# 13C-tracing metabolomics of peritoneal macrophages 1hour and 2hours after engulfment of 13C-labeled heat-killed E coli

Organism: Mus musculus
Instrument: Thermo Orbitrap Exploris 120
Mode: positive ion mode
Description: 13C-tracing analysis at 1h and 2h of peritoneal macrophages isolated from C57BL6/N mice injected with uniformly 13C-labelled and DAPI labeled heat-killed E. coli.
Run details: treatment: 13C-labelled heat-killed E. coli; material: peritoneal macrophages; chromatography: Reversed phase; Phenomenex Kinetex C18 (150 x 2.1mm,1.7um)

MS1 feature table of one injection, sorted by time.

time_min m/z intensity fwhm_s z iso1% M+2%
0.75 237.221 5.1e4 5 - - -
0.75 95.044 4.9e4 3 - - -
0.75 691.012 4.1e5 7 1 42 10
0.75 150.058 2.4e5 4 - - -
0.75 119.086 1.9e5 42 - - -
0.75 712.994 1.0e5 4 1 37 -
0.75 288.004 6.3e4 4 - - -
0.75 113.071 5.5e4 4 - - -
0.75 82.537 5.1e5 4 - - -
0.75 168.983 1.8e5 7 - - -
0.75 86.097 1.4e5 7 - - -
0.75 283.263 1.3e5 65 - - -
0.75 98.014 1.2e5 13 - - -
0.75 112.024 8.4e4 4 - - -
0.75 103.019 5.6e4 5 - - -
0.75 113.060 4.9e4 20 - - -
0.75 145.035 4.9e4 56 - - -
0.75 174.514 4.7e4 3 - - -
0.75 293.124 4.6e4 3 - - -
0.76 132.102 1.1e6 2 - - -
0.76 172.977 6.9e5 2 - - -
0.76 99.531 3.8e5 52 - - -
0.76 708.039 2.3e5 5 - - -
0.76 110.522 1.0e5 1 - - -
0.76 90.008 8.9e4 1 - - -
0.76 470.988 6.7e4 8 - - -
0.76 108.023 6.4e4 4 - - -
0.76 102.034 5.3e5 10 - - -
0.76 182.081 4.9e5 10 1 10 -
0.76 108.518 9.8e4 14 - - -
0.76 488.961 9.2e4 14 - - -
0.76 96.515 7.5e4 5 - - -
0.76 354.012 6.0e4 18 - - -
0.76 280.097 5.1e4 10 - - -
0.76 92.522 4.6e4 4 - - -
0.77 111.020 1.3e6 3 - - -
0.77 182.985 7.2e5 1 - - -
0.77 184.985 2.5e5 3 - - -
0.77 127.979 9.1e4 6 - - -
0.77 88.023 7.7e4 14 - - -
0.77 489.985 5.8e4 9 - - -
0.77 106.520 4.9e4 4 - - -
0.77 740.000 4.6e4 5 2 76 -
0.77 154.990 4.1e5 2 - - -
0.77 186.993 1.3e5 10 - - -
0.77 143.040 6.3e4 44 - - -
0.77 145.990 5.5e4 6 - - -
0.78 315.070 8.6e4 2 - - -
0.78 345.998 8.5e4 4 - - -
0.79 172.977 7.9e5 2 - - -
0.79 174.012 3.1e5 9 - - -
0.79 291.907 7.7e4 11 - - -
0.79 241.216 5.1e4 64 - - -
0.79 595.883 4.9e4 7 - - -
0.79 202.078 8.7e5 5 - - -
0.79 118.086 3.5e5 8 - - -
0.79 140.996 7.0e4 9 - - -
0.79 214.004 6.3e4 18 - - -
0.79 179.493 6.1e4 7 - - -
0.80 100.510 7.2e5 4 - - -
0.80 131.974 2.8e5 2 - - -
0.80 538.932 1.6e5 12 - - -
0.80 355.025 6.1e4 15 - - -
0.80 117.982 5.1e4 5 - - -
0.80 234.957 2.7e5 30 - - -
0.80 89.506 1.2e5 1 - - -
0.80 112.520 5.4e4 6 - - -
0.80 101.012 5.2e4 3 - - -
0.81 90.507 3.3e5 8 - - -
0.81 337.015 8.5e4 18 - - -
0.81 141.959 1.1e6 3 - - -
0.82 105.520 7.2e4 7 - - -
0.82 132.102 1.1e6 5 - - -
0.82 484.966 7.3e4 23 - - -
0.83 184.986 3.0e5 4 - - -
0.83 481.982 9.6e4 26 - - -
0.83 487.964 8.7e4 21 - - -
0.83 239.935 4.4e4 11 - - -
0.83 193.930 3.8e5 32 - - -
0.83 211.941 2.0e5 27 - - -
0.83 126.987 8.3e4 16 - - -
0.83 170.982 4.9e4 12 - - -
0.83 476.932 4.5e4 18 - - -
0.84 131.974 3.1e5 2 - - -
0.84 486.961 5.1e5 26 - - -
0.84 190.988 1.1e5 13 - - -
0.84 71.029 5.1e4 3 - - -
0.84 101.012 5.0e4 2 - - -
0.85 442.971 1.3e5 25 - - -
0.85 68.994 1.7e5 6 - - -
0.85 181.996 1.0e5 9 - - -
0.86 172.977 9.3e5 8 1 4 -
0.87 109.023 1.6e5 8 - - -
0.87 133.105 9.3e4 12 - - -
0.87 143.959 5.6e4 14 - - -
0.88 202.078 7.6e5 2 - - -
0.88 131.974 3.6e5 2 - - -
0.88 78.999 5.1e4 13 - - -
0.89 132.102 1.3e6 2 - - -
0.89 101.012 5.1e4 4 - - -
